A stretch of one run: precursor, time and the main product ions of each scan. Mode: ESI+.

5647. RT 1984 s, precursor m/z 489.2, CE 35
BIG PEAKS [> 33 %]: 287.1 431.3. MID-SIZE PEAKS [8–33 %]: 357.2 401.3.

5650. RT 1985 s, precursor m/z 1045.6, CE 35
BIG PEAKS [> 33 %]: 512.2 598.8 600.8 635.5 831.6 883.3 884.5 928.3 969.8 973.0 983.6 1011.0 1028.5. MID-SIZE PEAKS [8–33 %]: 473.1 549.5 573.5 866.7 1001.1.

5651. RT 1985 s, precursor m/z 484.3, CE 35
BIG PEAKS [> 33 %]: 249.0. MID-SIZE PEAKS [8–33 %]: 231.1 304.4 392.8. SMALL PEAKS [≤ 8 %]: 305.1 323.0 359.0 465.6 466.4.

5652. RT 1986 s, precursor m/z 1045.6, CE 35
BIG PEAKS [> 33 %]: 499.4 737.4 788.6 901.4 975.6 1001.4 1003.1 1029.1 1033.1. MID-SIZE PEAKS [8–33 %]: 479.4 496.0 702.4 715.6 723.2 816.1 867.3 897.6 991.3.

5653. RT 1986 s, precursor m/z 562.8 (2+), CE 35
BIG PEAKS [> 33 %]: 421.6 481.3 482.6 542.4 544.4 545.4. MID-SIZE PEAKS [8–33 %]: 421.0 422.5 439.3 477.3 483.6 498.2 503.5 519.4 527.3 531.1 535.4 553.3.

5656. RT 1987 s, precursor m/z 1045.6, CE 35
BIG PEAKS [> 33 %]: 423.4 899.1 900.5 983.1. MID-SIZE PEAKS [8–33 %]: 441.7 473.8 581.1 581.8 669.3 724.0 737.4 755.4 777.7 864.6 892.2 928.6 981.8 1028.2.

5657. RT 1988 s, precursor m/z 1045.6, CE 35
BIG PEAKS [> 33 %]: 583.5 618.4 669.4 706.9 711.3 713.2 734.9 756.9 867.0 885.8 1003.4. MID-SIZE PEAKS [8–33 %]: 327.9 455.3 509.2 821.1 982.6 1029.7.

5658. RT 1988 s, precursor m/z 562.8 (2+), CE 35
BIG PEAKS [> 33 %]: 421.5 542.4. MID-SIZE PEAKS [8–33 %]: 289.0 482.5 491.9 494.2 518.2 519.5 544.6 545.3 553.4. SMALL PEAKS [≤ 8 %]: 403.3 420.8 474.7 497.8 516.5 618.7 918.3.

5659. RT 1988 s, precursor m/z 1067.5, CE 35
BIG PEAKS [> 33 %]: 507.2 991.6. MID-SIZE PEAKS [8–33 %]: 331.3 415.3 445.3 489.2 921.5 965.5. SMALL PEAKS [≤ 8 %]: 427.3 845.6 947.6.

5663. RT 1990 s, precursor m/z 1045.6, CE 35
BIG PEAKS [> 33 %]: 842.6 1029.5. MID-SIZE PEAKS [8–33 %]: 582.7 671.1 679.3 697.5 738.4 769.0 885.6 894.2 924.3 979.4 985.4 1003.5 1015.2. SMALL PEAKS [≤ 8 %]: 599.9 675.1 906.6.

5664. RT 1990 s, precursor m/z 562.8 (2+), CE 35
BIG PEAKS [> 33 %]: 542.4. MID-SIZE PEAKS [8–33 %]: 519.3 544.4. SMALL PEAKS [≤ 8 %]: 358.5 371.1 388.4 401.4 420.6 421.7 439.8 481.0 499.4 517.8 528.2 531.4 534.8 541.1 545.3.

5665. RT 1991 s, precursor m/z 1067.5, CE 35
BIG PEAKS [> 33 %]: 507.2 991.5. MID-SIZE PEAKS [8–33 %]: 331.2 445.3 489.3 921.6 965.5. SMALL PEAKS [≤ 8 %]: 415.2 427.2 845.6 947.7.

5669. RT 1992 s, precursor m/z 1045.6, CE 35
BIG PEAKS [> 33 %]: 461.6 511.3 549.1 705.4 721.3 883.7 894.1 925.3. MID-SIZE PEAKS [8–33 %]: 423.6 885.9 984.4 1029.5.

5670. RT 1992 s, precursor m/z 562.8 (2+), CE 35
BIG PEAKS [> 33 %]: 542.3. MID-SIZE PEAKS [8–33 %]: 481.2 540.8 544.5 545.6. SMALL PEAKS [≤ 8 %]: 267.1 307.3 310.1 338.4 395.1 421.5 484.8 497.4 500.6 511.8 519.4 520.4 526.0.

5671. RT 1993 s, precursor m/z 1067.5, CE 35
BIG PEAKS [> 33 %]: 507.2 991.5. MID-SIZE PEAKS [8–33 %]: 331.2 445.3 489.1 921.5 965.5. SMALL PEAKS [≤ 8 %]: 415.2 427.3 845.6 947.6.

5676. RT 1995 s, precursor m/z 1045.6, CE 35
BIG PEAKS [> 33 %]: 690.5 707.2 901.5 951.8 959.5 966.6 973.7 982.6 984.5 1015.4 1017.0. MID-SIZE PEAKS [8–33 %]: 595.3 655.7 885.6.

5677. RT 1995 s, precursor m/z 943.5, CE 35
BIG PEAKS [> 33 %]: 423.5 617.3 686.6 773.1 797.2 925.2. MID-SIZE PEAKS [8–33 %]: 405.4 441.0 529.3 661.4 662.4 757.7 781.0 781.7 883.7 899.4 907.6 924.2.

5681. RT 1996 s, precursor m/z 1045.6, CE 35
BIG PEAKS [> 33 %]: 423.4 581.5 899.1 982.5. MID-SIZE PEAKS [8–33 %]: 441.4 511.2 599.1 718.4 719.1 763.4 884.5 981.5 983.7 1012.8 1014.2. SMALL PEAKS [≤ 8 %]: 686.8 900.0 987.7.

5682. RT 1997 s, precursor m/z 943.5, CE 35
BIG PEAKS [> 33 %]: 599.2 781.4 865.1 925.0. MID-SIZE PEAKS [8–33 %]: 302.9 363.6 423.4 441.3 459.1 645.2 675.5 684.8 726.9 797.2 815.9 831.7 837.3 899.6.

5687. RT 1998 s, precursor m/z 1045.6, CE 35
BIG PEAKS [> 33 %]: 982.4. SMALL PEAKS [≤ 8 %]: 672.6 737.0 1020.3.

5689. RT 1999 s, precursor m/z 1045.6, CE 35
BIG PEAKS [> 33 %]: 983.4. MID-SIZE PEAKS [8–33 %]: 718.8 982.3 1028.4. SMALL PEAKS [≤ 8 %]: 581.6 892.8 969.3 979.1 992.7 1002.6 1004.3 1029.6.

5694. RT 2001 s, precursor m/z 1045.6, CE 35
BIG PEAKS [> 33 %]: 982.4. MID-SIZE PEAKS [8–33 %]: 981.4. SMALL PEAKS [≤ 8 %]: 1009.6.

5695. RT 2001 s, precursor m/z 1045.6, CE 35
BIG PEAKS [> 33 %]: 983.5. MID-SIZE PEAKS [8–33 %]: 704.3 981.3. SMALL PEAKS [≤ 8 %]: 413.3 771.5 806.8 825.3 958.2 982.1 984.1 1002.6.

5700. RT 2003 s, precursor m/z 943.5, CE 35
BIG PEAKS [> 33 %]: 365.1 723.4 729.4 799.3 883.7 891.6 921.8 926.7. MID-SIZE PEAKS [8–33 %]: 580.7 599.7 601.6 605.1 688.3 743.4 776.6 783.1 901.2 927.4.

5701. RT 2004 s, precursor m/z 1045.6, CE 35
BIG PEAKS [> 33 %]: 982.5. MID-SIZE PEAKS [8–33 %]: 981.6.

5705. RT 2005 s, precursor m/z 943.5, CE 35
BIG PEAKS [> 33 %]: 423.3 437.8 441.9 552.4 583.3 601.4 618.3 798.1 799.2 927.5. MID-SIZE PEAKS [8–33 %]: 315.7 403.1 743.1 749.7 793.5 801.6 841.4 883.8.

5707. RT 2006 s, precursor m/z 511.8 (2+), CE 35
BIG PEAKS [> 33 %]: 491.4. MID-SIZE PEAKS [8–33 %]: 493.4 511.6. SMALL PEAKS [≤ 8 %]: 465.4 494.3.

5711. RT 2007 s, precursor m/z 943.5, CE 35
BIG PEAKS [> 33 %]: 443.3 583.1 600.4 605.1 607.0 618.3 783.2 927.2 931.7. MID-SIZE PEAKS [8–33 %]: 309.1 371.4 403.4 485.5 571.5 697.7 799.2. SMALL PEAKS [≤ 8 %]: 469.4 723.5.

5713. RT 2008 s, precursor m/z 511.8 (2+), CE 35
BIG PEAKS [> 33 %]: 491.3. SMALL PEAKS [≤ 8 %]: 493.5 496.4 502.8.

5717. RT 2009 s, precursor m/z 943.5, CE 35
BIG PEAKS [> 33 %]: 425.2 600.3 799.4 826.4 889.9 922.7 926.9. MID-SIZE PEAKS [8–33 %]: 442.2 443.4 601.6 618.1 618.7 636.1 814.8 868.2 887.5 901.3 918.8.

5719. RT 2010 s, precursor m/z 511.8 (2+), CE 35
BIG PEAKS [> 33 %]: 491.4. SMALL PEAKS [≤ 8 %]: 511.6.

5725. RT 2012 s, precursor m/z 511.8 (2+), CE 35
BIG PEAKS [> 33 %]: 491.3. MID-SIZE PEAKS [8–33 %]: 493.2. SMALL PEAKS [≤ 8 %]: 308.6 323.2 367.2 451.6 466.6 467.5 511.5.

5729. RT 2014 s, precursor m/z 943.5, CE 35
BIG PEAKS [> 33 %]: 601.2 799.3. MID-SIZE PEAKS [8–33 %]: 442.0 443.7 483.3 600.1 617.8 619.0 621.8 630.6 739.5 765.3 822.7 860.6 901.4 908.7 913.7 927.9.

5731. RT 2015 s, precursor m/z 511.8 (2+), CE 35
BIG PEAKS [> 33 %]: 491.3. MID-SIZE PEAKS [8–33 %]: 367.2 493.3. SMALL PEAKS [≤ 8 %]: 255.0 267.2 309.1 327.3 351.2 386.2 423.4 425.3 437.4 451.2 453.2 461.7 465.8 500.9 511.5.

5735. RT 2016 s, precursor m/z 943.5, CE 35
BIG PEAKS [> 33 %]: 407.5 442.1 456.3 599.1 601.4 607.4 669.6 769.0 783.7 804.3 853.2 869.7 901.4 927.1. MID-SIZE PEAKS [8–33 %]: 271.3 617.0 720.1 802.4.

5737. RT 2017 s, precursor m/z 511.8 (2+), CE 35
BIG PEAKS [> 33 %]: 491.4 493.4. MID-SIZE PEAKS [8–33 %]: 177.1 309.2 323.1 367.4 381.2 423.3 437.1 450.8 453.2 465.3 467.3 479.1 480.2 494.5 511.4. SMALL PEAKS [≤ 8 %]: 209.2.

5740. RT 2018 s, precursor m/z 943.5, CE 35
BIG PEAKS [> 33 %]: 599.7 600.4 617.9 782.6 797.8 798.5 859.2 859.9 925.6. MID-SIZE PEAKS [8–33 %]: 424.6 441.5 579.4 582.1 606.4 686.7 779.5 840.4 898.4.

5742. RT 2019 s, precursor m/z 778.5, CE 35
BIG PEAKS [> 33 %]: 634.6 635.6. MID-SIZE PEAKS [8–33 %]: 455.5 491.7 500.5 518.5 560.1 606.6 616.5 630.3 631.5 636.5 693.5 732.2 736.1 746.3 752.0 760.3.

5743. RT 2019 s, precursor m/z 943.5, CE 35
BIG PEAKS [> 33 %]: 442.3 573.8 587.2 601.4 618.0 718.4 783.4 797.6 799.2 860.4 877.5 889.9 901.4 927.3. MID-SIZE PEAKS [8–33 %]: 443.6 753.3 881.8 926.3.

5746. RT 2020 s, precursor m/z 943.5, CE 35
BIG PEAKS [> 33 %]: 478.5 579.5 599.4 600.5 763.9 781.9 797.0 798.3 811.3 859.4 898.5 926.3. MID-SIZE PEAKS [8–33 %]: 424.7 617.0 761.3 778.6 884.4 907.2.

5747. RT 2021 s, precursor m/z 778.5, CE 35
BIG PEAKS [> 33 %]: 634.6 635.7 668.0 732.3 760.0. MID-SIZE PEAKS [8–33 %]: 311.3 494.4 500.5 518.6 541.2 590.1 659.8 666.8 684.2 686.4 690.6 742.5 749.8.

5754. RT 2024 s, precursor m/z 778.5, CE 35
BIG PEAKS [> 33 %]: 500.5 518.6 629.3 634.6 635.7 732.2 760.2. MID-SIZE PEAKS [8–33 %]: 560.8 595.4 611.5 637.0 638.1 642.3 704.7 733.2 734.3 750.7 763.2.

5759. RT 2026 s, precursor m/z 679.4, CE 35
BIG PEAKS [> 33 %]: 457.1 502.9 615.4 633.2 647.1 660.9. MID-SIZE PEAKS [8–33 %]: 225.2 429.1 439.4 449.2 485.1 485.8 523.5 581.2 598.5 634.5 642.8 661.7.

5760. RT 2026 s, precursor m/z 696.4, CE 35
BIG PEAKS [> 33 %]: 457.2. MID-SIZE PEAKS [8–33 %]: 439.3 503.1 615.0. SMALL PEAKS [≤ 8 %]: 413.4 421.4 485.1 633.0 660.9.

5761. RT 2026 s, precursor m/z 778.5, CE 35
BIG PEAKS [> 33 %]: 500.6 634.6 635.7 732.0 732.6 743.8 760.5. MID-SIZE PEAKS [8–33 %]: 616.7 617.5 636.6 637.5 670.4 675.1 694.0 719.5 749.7 759.8 768.9.

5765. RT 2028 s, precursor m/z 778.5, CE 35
BIG PEAKS [> 33 %]: 500.4 518.5 634.5 635.6. MID-SIZE PEAKS [8–33 %]: 311.6 478.5 636.7 652.6 664.0 668.0 670.4 696.1 731.8 732.4 740.2 742.5 749.9 750.9.

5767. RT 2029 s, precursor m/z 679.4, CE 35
BIG PEAKS [> 33 %]: 633.0 661.2. MID-SIZE PEAKS [8–33 %]: 409.4 423.1 456.9 503.0 503.7 535.0 548.2 584.6 615.4 616.3 617.0 633.9 635.1 643.3 647.1 662.3.

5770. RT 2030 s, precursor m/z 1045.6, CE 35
BIG PEAKS [> 33 %]: 388.6 539.4 693.4 813.6 982.7 987.6 1001.7 1026.5 1027.4. MID-SIZE PEAKS [8–33 %]: 365.4 517.3 698.6 767.0 883.5 960.5 972.8 976.7 1009.8.

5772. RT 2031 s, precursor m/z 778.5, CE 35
BIG PEAKS [> 33 %]: 500.5 518.6 634.6 635.7 760.3. MID-SIZE PEAKS [8–33 %]: 319.5 370.2 502.6 630.4 633.9 670.3 692.0 719.2 732.4 734.2 735.7 746.0 751.3.

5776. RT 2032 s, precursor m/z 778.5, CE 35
BIG PEAKS [> 33 %]: 500.4 634.6 635.6. MID-SIZE PEAKS [8–33 %]: 295.1 519.0 599.7 608.2 636.6 696.8 719.8 750.3. SMALL PEAKS [≤ 8 %]: 370.5 421.4 491.3 637.9 676.7 710.7 760.4.

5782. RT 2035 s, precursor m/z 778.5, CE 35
BIG PEAKS [> 33 %]: 634.7. MID-SIZE PEAKS [8–33 %]: 500.5 510.9 518.5 635.7 636.6 760.1 762.5. SMALL PEAKS [≤ 8 %]: 342.5 472.6 595.5 637.4 670.5 687.8 700.8 716.8 718.2 734.6.

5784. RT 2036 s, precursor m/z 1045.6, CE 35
BIG PEAKS [> 33 %]: 424.6 435.5 635.4 705.3 819.0 899.0 923.6 982.4 983.4 985.1 1002.7 1020.0. MID-SIZE PEAKS [8–33 %]: 335.3 582.1 737.6 882.4 925.7 960.7.

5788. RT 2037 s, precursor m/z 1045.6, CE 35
BIG PEAKS [> 33 %]: 600.6 709.1 720.1 865.4 884.6 961.6 1000.4 1003.4 1027.4. MID-SIZE PEAKS [8–33 %]: 423.2 602.4 650.8 704.5 952.7 982.7 989.8 999.7 1009.7.

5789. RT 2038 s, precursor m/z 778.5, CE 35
BIG PEAKS [> 33 %]: 518.3 634.6 635.7. MID-SIZE PEAKS [8–33 %]: 455.0 478.5 500.6 636.6 642.4 692.5 716.5 734.5 742.8 760.6. SMALL PEAKS [≤ 8 %]: 324.1 624.6 632.5 728.7 732.2.

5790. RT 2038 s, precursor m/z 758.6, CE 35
BIG PEAKS [> 33 %]: 339.3 342.3 496.6 502.6 615.4 616.7 715.5 726.5 740.3. MID-SIZE PEAKS [8–33 %]: 287.0 352.6 507.0 595.5 598.4 633.6 695.3 714.5 734.9.

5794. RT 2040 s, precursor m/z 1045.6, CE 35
BIG PEAKS [> 33 %]: 405.6 472.8 573.7 582.4 627.2 870.3 900.1 933.8 945.6 983.5 1002.8 1010.1 1028.7. MID-SIZE PEAKS [8–33 %]: 569.2 725.1 737.1 843.5 1000.8.

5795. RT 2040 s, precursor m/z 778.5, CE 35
BIG PEAKS [> 33 %]: 634.6 635.6. MID-SIZE PEAKS [8–33 %]: 500.5 518.4 569.2 636.6 692.9 760.1. SMALL PEAKS [≤ 8 %]: 441.2 489.5 529.6 581.3 637.6 650.3 659.9 715.0 732.3 742.3.

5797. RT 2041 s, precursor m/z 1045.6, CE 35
BIG PEAKS [> 33 %]: 504.4 630.6 657.6 729.8 902.9 961.5 1013.8 1028.8. MID-SIZE PEAKS [8–33 %]: 549.8 557.3 896.1 900.1 901.0 941.4 967.2 984.5 991.3 1001.3.

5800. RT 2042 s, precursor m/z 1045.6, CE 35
BIG PEAKS [> 33 %]: 733.6 753.5 798.2 863.8 898.9 961.2 982.2 991.0 1012.3 1017.7. MID-SIZE PEAKS [8–33 %]: 339.0 439.0 722.3 900.6 964.7 990.3 1000.9 1014.4.

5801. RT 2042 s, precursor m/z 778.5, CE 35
BIG PEAKS [> 33 %]: 634.6 635.6. MID-SIZE PEAKS [8–33 %]: 455.3 500.5 518.4 595.6 714.9 732.4 734.4 746.4. SMALL PEAKS [≤ 8 %]: 323.6 420.6 481.7 553.9 636.8 642.6 680.7 760.6.

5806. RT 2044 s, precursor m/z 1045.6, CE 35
BIG PEAKS [> 33 %]: 865.7 961.5. MID-SIZE PEAKS [8–33 %]: 669.5 711.6 734.0 737.3 750.3 751.4 767.0 834.6 870.5 918.0 983.6 990.3 995.4 1028.0. SMALL PEAKS [≤ 8 %]: 598.8 848.4.

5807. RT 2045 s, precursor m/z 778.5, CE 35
BIG PEAKS [> 33 %]: 634.6 635.7. MID-SIZE PEAKS [8–33 %]: 500.4 518.4 636.8 637.5 693.4 759.9 760.6. SMALL PEAKS [≤ 8 %]: 386.4 397.2 503.5 583.8 644.6 714.3 716.6 718.2 728.6.

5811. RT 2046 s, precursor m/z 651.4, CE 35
BIG PEAKS [> 33 %]: 471.3. MID-SIZE PEAKS [8–33 %]: 435.4 453.2 489.1. SMALL PEAKS [≤ 8 %]: 407.3 423.2 470.7 488.4.

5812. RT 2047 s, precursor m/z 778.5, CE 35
BIG PEAKS [> 33 %]: 634.6 635.7. MID-SIZE PEAKS [8–33 %]: 499.7 500.5 518.4 680.8 710.3 735.7 746.5 760.4. SMALL PEAKS [≤ 8 %]: 428.5 476.4 537.3 616.3 636.8 676.2 722.6 751.5.

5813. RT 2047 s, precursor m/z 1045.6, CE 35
BIG PEAKS [> 33 %]: 1001.5 1027.4. MID-SIZE PEAKS [8–33 %]: 374.2 581.3 653.3 669.0 670.8 719.3 775.5 929.6 958.3 960.0 974.6 998.3 1025.5. SMALL PEAKS [≤ 8 %]: 465.2 549.3 982.4.

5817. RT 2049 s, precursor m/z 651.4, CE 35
BIG PEAKS [> 33 %]: 471.2. MID-SIZE PEAKS [8–33 %]: 435.3 453.2 489.0. SMALL PEAKS [≤ 8 %]: 407.3 423.4 487.8.

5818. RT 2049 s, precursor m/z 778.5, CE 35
BIG PEAKS [> 33 %]: 500.4 634.6 635.6. MID-SIZE PEAKS [8–33 %]: 440.7 518.4 636.5 637.5 641.8 693.5 714.8 732.3 769.6. SMALL PEAKS [≤ 8 %]: 299.1 344.0 649.8 746.5 760.3 768.8.

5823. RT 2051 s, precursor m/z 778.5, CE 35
BIG PEAKS [> 33 %]: 633.7 634.6 635.6. MID-SIZE PEAKS [8–33 %]: 500.3 518.4 565.8 615.2 632.8 636.6 693.4 733.2 741.3 742.6 746.2 758.6 759.6 760.5 761.3.

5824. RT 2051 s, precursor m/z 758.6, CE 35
BIG PEAKS [> 33 %]: 502.7 673.6 715.6 740.5. MID-SIZE PEAKS [8–33 %]: 458.4 496.4 500.7 595.7 615.7 617.4 618.0 635.7 659.7 712.7 714.8 722.4 739.5 749.1.

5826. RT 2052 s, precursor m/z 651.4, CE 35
BIG PEAKS [> 33 %]: 471.1. MID-SIZE PEAKS [8–33 %]: 184.1 221.2 267.4 343.1 351.4 452.8 489.0 509.0 569.8 591.2 596.0 619.4 625.8 632.9 633.7. SMALL PEAKS [≤ 8 %]: 301.3 419.2.

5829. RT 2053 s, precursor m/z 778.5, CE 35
BIG PEAKS [> 33 %]: 633.6 634.6 635.7. MID-SIZE PEAKS [8–33 %]: 500.5 518.2 636.7 733.4 734.4 758.3 759.5 760.4 761.4. SMALL PEAKS [≤ 8 %]: 455.4 501.5 529.3 659.4 663.3 735.5.

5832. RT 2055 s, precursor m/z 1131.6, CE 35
BIG PEAKS [> 33 %]: 806.7 1067.8 1087.4 1102.3. MID-SIZE PEAKS [8–33 %]: 488.9 670.5 689.6 781.0 993.5 994.4. SMALL PEAKS [≤ 8 %]: 983.7.

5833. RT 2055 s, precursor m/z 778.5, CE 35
BIG PEAKS [> 33 %]: 425.5 429.4 471.4 500.8 596.3 636.7 718.5 733.4 735.4 761.5. MID-SIZE PEAKS [8–33 %]: 457.3 581.8 635.9 659.3 691.1 716.2 740.7 743.3.

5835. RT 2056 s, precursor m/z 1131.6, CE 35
BIG PEAKS [> 33 %]: 423.3 581.3 599.2 655.4 775.2 848.9 899.0. MID-SIZE PEAKS [8–33 %]: 405.3 441.4 511.3 669.3 672.8 673.4 719.0 743.2 760.8 831.0 1011.0.

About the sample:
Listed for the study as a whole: Medicago truncatula, blank sample
Instrument: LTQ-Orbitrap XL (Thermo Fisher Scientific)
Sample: treatment: 34S-labeled; tissue: shoot; organism: Medicago truncatula; cultivar: Jemalong A17
Data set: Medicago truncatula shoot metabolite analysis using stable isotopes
